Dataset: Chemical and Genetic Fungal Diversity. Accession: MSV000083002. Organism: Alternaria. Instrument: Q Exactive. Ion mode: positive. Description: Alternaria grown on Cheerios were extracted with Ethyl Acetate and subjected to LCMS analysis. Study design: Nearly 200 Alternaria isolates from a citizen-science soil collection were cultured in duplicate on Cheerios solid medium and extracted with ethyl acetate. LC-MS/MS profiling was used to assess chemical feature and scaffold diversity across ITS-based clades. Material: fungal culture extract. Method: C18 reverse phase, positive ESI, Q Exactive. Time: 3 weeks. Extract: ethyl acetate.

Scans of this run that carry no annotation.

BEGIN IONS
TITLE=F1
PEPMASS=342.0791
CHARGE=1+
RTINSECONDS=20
260.0252 66
278.0369 774
279.0417 51
296.0473 420
301.0527 999
302.0346 41
302.0578 45
319.0633 250
342.0785 41
END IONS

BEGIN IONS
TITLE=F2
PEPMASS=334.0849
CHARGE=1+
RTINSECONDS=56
158.9740 80
252.0314 68
270.0424 648
271.0473 44
288.0530 745
289.0611 45
293.0584 999
294.0416 62
294.0641 40
311.0689 276
334.0844 54
END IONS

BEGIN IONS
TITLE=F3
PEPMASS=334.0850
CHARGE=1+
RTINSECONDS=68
158.9740 91
176.9845 44
252.0330 62
270.0425 672
271.0482 40
288.0531 802
289.0599 43
293.0584 999
294.0403 57
294.0632 54
311.0690 259
334.0842 52
END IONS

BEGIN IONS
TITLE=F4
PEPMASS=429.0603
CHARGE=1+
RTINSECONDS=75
56.9651 199
184.0283 80
208.0282 342
226.0387 999
227.0420 57
244.0491 77
252.0183 76
270.0285 42
272.0809 60
341.0806 78
END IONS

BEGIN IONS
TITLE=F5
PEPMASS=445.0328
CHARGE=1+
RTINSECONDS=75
110.0602 157
134.0602 447
151.9796 118
180.9824 66
181.9901 104
194.9615 138
195.9691 65
196.0058 80
205.9897 164
213.9796 76
222.9921 169
224.0005 999
225.0023 77
241.0033 96
242.0106 231
255.0203 61
267.9898 163
272.0245 192
273.0320 399
296.0240 316
297.0318 687
298.0351 73
314.0346 165
315.0421 408
339.0421 217
341.0219 116
359.0315 59
360.0765 77
END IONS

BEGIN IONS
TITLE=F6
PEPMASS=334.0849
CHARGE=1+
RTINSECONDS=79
158.9740 102
176.9847 53
252.0311 68
270.0424 712
287.0341 43
288.0529 825
289.0577 56
293.0583 999
294.0405 57
294.0634 46
299.0351 50
311.0687 273
334.0846 53
END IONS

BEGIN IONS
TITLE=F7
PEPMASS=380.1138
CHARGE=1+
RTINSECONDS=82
203.0225 80
221.0332 75
226.0383 47
257.0242 118
287.0348 827
288.0376 48
299.0347 999
300.0379 110
317.0455 295
335.0544 107
END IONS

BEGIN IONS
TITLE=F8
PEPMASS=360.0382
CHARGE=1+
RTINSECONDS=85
151.0726 19
177.0885 18
216.1228 20
257.0896 68
264.0584 44
272.0801 25
306.0684 40
360.0381 999
END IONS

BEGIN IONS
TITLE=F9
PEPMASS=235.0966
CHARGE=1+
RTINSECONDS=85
57.0701 51
107.0854 50
110.0599 75
122.0600 42
161.0961 200
164.0701 131
174.0672 83
175.0752 331
179.1069 65
185.0597 155
185.9858 58
189.0908 385
191.0701 162
193.0497 84
193.0853 43
193.9304 82
194.0789 61
194.9912 49
195.0986 52
203.9965 185
207.0647 73
211.9409 90
213.0021 68
217.0486 52
217.0855 999
218.0872 79
226.0386 49
235.0949 618
END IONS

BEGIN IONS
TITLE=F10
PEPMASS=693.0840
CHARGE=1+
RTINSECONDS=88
357.0380 999
358.0410 238
359.0347 923
360.0370 74
END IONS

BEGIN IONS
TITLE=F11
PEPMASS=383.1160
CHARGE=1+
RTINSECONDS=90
130.0652 43
139.0730 94
148.0754 42
151.0730 140
190.0868 110
247.0204 81
259.0210 113
277.0494 44
289.0320 873
290.0369 211
291.0284 155
301.0308 999
302.0349 315
303.0302 186
317.0446 40
318.9943 43
319.0436 230
319.0577 230
320.0442 78
321.0397 45
331.0428 46
337.0718 676
338.0748 79
END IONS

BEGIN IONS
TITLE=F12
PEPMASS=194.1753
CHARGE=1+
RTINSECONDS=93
110.0599 66
135.0441 169
149.0598 47
165.0883 999
177.0543 103
END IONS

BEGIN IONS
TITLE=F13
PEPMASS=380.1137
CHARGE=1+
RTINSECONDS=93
178.0412 41
190.0867 67
245.0247 41
257.0241 135
269.0238 44
287.0348 788
288.0376 64
299.0347 999
300.0380 93
317.0452 283
335.0554 120
END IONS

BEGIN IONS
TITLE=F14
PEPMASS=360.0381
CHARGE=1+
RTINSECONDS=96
116.1071 28
177.0885 24
216.1236 25
220.0686 32
257.0893 68
258.0925 19
263.0550 21
264.0588 65
306.0686 66
324.0780 27
360.0381 999
END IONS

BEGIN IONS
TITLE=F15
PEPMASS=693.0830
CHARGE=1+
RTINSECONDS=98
357.0379 999
358.0403 198
359.0350 948
360.0381 63
END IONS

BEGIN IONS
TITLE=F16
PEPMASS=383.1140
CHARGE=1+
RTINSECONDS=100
130.0653 51
148.0755 51
151.0727 60
172.0760 52
190.0865 104
247.0216 97
259.0217 149
271.0217 51
289.0321 825
290.0353 180
291.0290 145
301.0316 999
302.0347 223
303.0291 220
317.0457 45
319.0415 319
320.0443 76
321.0403 63
329.0457 43
331.0422 64
337.0504 88
END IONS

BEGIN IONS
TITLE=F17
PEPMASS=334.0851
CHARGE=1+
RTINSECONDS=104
130.0652 51
158.9740 72
176.9846 42
178.0419 41
245.0247 44
252.0309 66
257.0247 78
270.0424 657
287.0349 265
288.0530 737
289.0598 46
293.0584 999
294.0410 61
294.0639 41
299.0348 271
311.0688 266
334.0853 64
END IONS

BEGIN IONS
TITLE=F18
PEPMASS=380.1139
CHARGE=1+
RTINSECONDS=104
130.0652 41
190.0866 72
245.0239 61
257.0243 162
287.0349 822
288.0390 73
299.0348 999
300.0377 92
317.0456 299
335.0562 116
380.1127 47
END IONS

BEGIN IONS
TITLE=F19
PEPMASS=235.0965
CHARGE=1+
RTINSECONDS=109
81.0700 46
95.0855 58
100.0756 59
107.0855 57
119.0855 47
161.0596 45
161.0960 181
164.0705 42
174.0679 96
175.0752 328
179.1068 67
185.0597 145
188.0702 47
189.0910 377
190.0857 47
191.0702 192
193.0495 79
193.9300 87
194.0800 51
207.0650 91
211.9410 97
217.0486 49
217.0857 999
217.1202 52
217.1575 40
217.1950 42
218.0863 75
235.0950 559
END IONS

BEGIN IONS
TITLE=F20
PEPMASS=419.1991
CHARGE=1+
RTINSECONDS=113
71.0857 44
134.0966 93
135.1001 55
149.0238 46
161.0548 77
205.0809 623
237.1073 165
249.1071 999
250.1093 67
419.2020 231
END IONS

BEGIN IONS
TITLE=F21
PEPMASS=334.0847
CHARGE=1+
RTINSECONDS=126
158.9741 88
176.9848 56
252.0308 74
270.0424 775
288.0530 954
289.0600 58
293.0584 999
294.0400 49
294.0627 63
311.0689 266
334.0856 58
END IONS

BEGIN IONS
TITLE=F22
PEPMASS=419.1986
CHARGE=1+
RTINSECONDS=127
134.0966 46
161.0545 66
205.0809 572
237.1070 162
249.1070 999
250.1096 66
419.2008 209
END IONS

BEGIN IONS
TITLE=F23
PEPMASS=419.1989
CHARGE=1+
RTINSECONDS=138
161.0545 70
205.0809 354
237.1068 103
249.1071 999
250.1096 56
419.2021 185
END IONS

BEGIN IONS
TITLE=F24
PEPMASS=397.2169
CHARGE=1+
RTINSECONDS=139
139.0726 302
141.0883 152
151.0727 708
153.0884 439
163.0726 82
165.0884 752
171.0996 67
181.0835 149
183.0990 569
195.0990 999
196.1020 40
227.1253 260
333.1639 280
END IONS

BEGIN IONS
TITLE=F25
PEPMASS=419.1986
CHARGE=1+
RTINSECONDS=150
161.0546 88
205.0809 203
237.1070 66
249.1071 999
250.1098 63
261.1459 52
401.1937 44
419.2036 264
END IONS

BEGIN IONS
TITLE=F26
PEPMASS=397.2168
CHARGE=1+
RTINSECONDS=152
136.0617 135
139.0728 166
141.0882 53
151.0726 250
153.0883 267
165.0882 539
181.0837 72
183.0989 237
195.0989 999
196.1021 45
227.1251 322
333.1645 138
END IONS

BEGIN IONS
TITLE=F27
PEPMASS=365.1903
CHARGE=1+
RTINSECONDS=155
120.0575 73
139.0727 145
151.0727 271
165.0883 619
183.0990 112
195.0989 999
196.1025 47
197.0810 41
227.1251 313
329.2111 56
END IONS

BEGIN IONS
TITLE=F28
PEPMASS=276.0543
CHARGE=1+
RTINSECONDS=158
110.0600 52
163.0730 55
174.0042 529
181.0853 81
186.0583 60
201.0429 55
201.9991 380
203.0706 45
209.0484 55
211.0278 83
230.0841 56
231.0652 111
235.0272 83
253.0383 999
254.0416 61
257.0811 68
259.0600 153
271.0490 641
272.0522 42
276.0547 86
END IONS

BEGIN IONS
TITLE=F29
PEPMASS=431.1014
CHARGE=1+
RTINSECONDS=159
214.1074 46
235.0271 85
253.0385 999
254.0419 70
271.0491 770
272.0527 54
276.0543 71
431.1009 433
END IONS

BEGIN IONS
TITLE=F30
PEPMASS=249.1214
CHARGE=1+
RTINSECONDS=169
107.0104 199
120.0808 80
124.0733 444
125.0210 53
166.0862 50
208.0944 999
209.0979 51
END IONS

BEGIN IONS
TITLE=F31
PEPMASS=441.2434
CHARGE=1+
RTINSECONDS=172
139.0728 45
151.0728 264
153.0884 685
163.0727 49
165.0884 748
177.0884 48
181.0833 147
183.0990 612
195.0991 999
196.1024 51
215.1253 71
227.1252 209
239.1252 40
345.1643 347
346.1659 41
377.1903 55
409.2169 70
END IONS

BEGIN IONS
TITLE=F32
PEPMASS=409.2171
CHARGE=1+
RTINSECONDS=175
86.0964 52
151.0727 237
153.0884 237
165.0884 628
183.0991 250
195.0990 999
196.1024 50
227.1252 206
233.0809 44
409.2177 55
END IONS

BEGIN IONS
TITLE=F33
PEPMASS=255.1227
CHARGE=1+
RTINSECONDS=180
95.0492 106
97.0649 299
99.0441 65
109.0648 63
123.0441 999
127.0755 90
131.0856 62
141.0547 149
142.0499 81
145.1012 83
149.0961 72
159.0804 108
163.1117 80
173.0962 283
177.0909 134
180.1019 66
182.1177 66
191.1068 962
198.0636 62
198.1126 232
201.0912 190
209.1146 279
210.1124 512
219.1017 834
227.1390 165
236.0634 67
237.1120 547
238.1075 177
END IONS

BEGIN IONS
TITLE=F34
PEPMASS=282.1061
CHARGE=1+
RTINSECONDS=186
69.0336 46
150.0914 98
178.0860 49
189.0913 92
191.0703 91
199.0760 57
201.0915 43
203.0704 343
204.0739 73
217.0866 176
218.0897 43
219.1020 84
222.1125 48
227.0704 228
228.0736 57
245.0811 999
246.0846 275
258.0919 74
263.0918 241
264.0956 69
282.1060 101
END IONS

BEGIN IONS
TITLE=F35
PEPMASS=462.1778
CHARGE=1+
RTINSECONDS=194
139.0730 311
167.0704 50
184.0970 999
185.1004 59
233.0808 41
273.0760 215
274.0793 60
291.0865 57
378.0507 228
379.0535 91
411.1414 48
420.0979 276
421.1021 230
END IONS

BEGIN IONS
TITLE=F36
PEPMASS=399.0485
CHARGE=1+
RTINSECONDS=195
303.0291 19
339.0273 362
340.0306 34
399.0483 999
END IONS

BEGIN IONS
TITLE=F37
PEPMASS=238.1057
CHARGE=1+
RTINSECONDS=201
191.0703 173
192.0736 241
193.0757 999
194.0783 116
198.1123 118
219.0915 103
238.1045 316
END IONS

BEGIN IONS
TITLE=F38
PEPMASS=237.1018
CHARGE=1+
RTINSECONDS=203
191.0703 214
192.0736 999
193.0758 176
218.0893 99
237.1018 464
END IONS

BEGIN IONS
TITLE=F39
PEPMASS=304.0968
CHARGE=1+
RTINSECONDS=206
113.0597 240
203.0702 101
229.0499 62
231.0652 999
232.0686 310
257.0444 320
258.0447 92
259.0606 76
261.0755 120
275.0551 126
END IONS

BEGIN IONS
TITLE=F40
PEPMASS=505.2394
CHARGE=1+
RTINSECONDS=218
84.0808 106
139.0731 55
156.1019 41
168.1019 250
170.1176 44
184.0969 224
267.1704 845
268.1736 75
295.1651 999
296.1685 96
313.1757 79
323.1601 116
341.1703 55
505.2389 78
END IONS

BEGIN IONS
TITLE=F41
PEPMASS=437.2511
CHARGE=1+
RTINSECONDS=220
120.0792 47
287.0704 326
288.0748 71
299.0702 336
300.0734 56
315.0652 418
316.0726 999
317.0769 195
419.2038 116
END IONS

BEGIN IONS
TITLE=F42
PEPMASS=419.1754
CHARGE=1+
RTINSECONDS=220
81.0699 18
93.0699 18
95.0855 24
107.0856 17
109.1012 16
133.1013 16
300.0327 32
344.0223 31
345.0177 20
362.0384 41
362.1050 373
363.1117 136
377.1569 56
378.0508 144
378.1571 22
383.2585 34
401.0443 32
401.1927 43
401.2689 35
419.1711 999
END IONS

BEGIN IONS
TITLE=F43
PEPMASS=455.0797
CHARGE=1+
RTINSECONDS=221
287.0703 999
288.0749 174
307.0603 52
315.0652 883
316.0718 474
317.0769 57
333.0756 167
437.0688 50
437.2141 42
455.0796 44
END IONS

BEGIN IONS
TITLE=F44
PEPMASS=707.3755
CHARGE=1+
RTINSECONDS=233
247.1669 282
387.2139 999
388.2174 115
END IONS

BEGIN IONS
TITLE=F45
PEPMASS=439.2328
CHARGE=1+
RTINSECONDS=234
74.0965 189
198.1125 46
362.1048 67
363.1122 54
399.1768 43
419.1758 999
420.1797 134
421.2202 58
439.2350 235
END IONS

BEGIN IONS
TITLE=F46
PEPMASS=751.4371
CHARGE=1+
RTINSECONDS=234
247.1670 292
387.2140 999
388.2176 135
END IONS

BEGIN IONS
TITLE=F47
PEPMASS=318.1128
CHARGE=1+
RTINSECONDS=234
254.0698 145
272.0807 999
273.0841 63
290.0912 261
295.0965 113
END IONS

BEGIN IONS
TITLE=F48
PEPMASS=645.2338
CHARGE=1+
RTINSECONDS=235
336.0040 155
345.0166 63
374.0561 40
392.0664 973
393.0692 98
448.1290 999
449.1321 107
END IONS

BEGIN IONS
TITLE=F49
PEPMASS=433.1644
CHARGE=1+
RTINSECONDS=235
254.0698 148
263.1620 87
272.0807 999
273.0838 73
290.0912 263
295.0965 82
433.1653 812
END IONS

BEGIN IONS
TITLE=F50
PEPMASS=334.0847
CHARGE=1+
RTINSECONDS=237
158.9739 83
252.0309 72
270.0424 661
271.0445 46
288.0530 639
289.0550 45
293.0582 999
294.0610 88
311.0688 180
334.0848 195
END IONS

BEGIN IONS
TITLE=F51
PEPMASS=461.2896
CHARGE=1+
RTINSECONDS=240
85.0648 82
113.0597 56
121.0648 49
123.0805 67
173.0960 48
217.1585 47
251.1759 40
259.0603 43
293.1896 41
311.2005 177
329.2108 84
337.2161 140
357.2061 71
381.2421 40
389.2473 114
407.2578 398
408.2612 71
424.2563 97
425.2682 999
426.2718 199
442.2666 52
443.1129 41
443.2788 366
444.2828 65
461.2928 603
END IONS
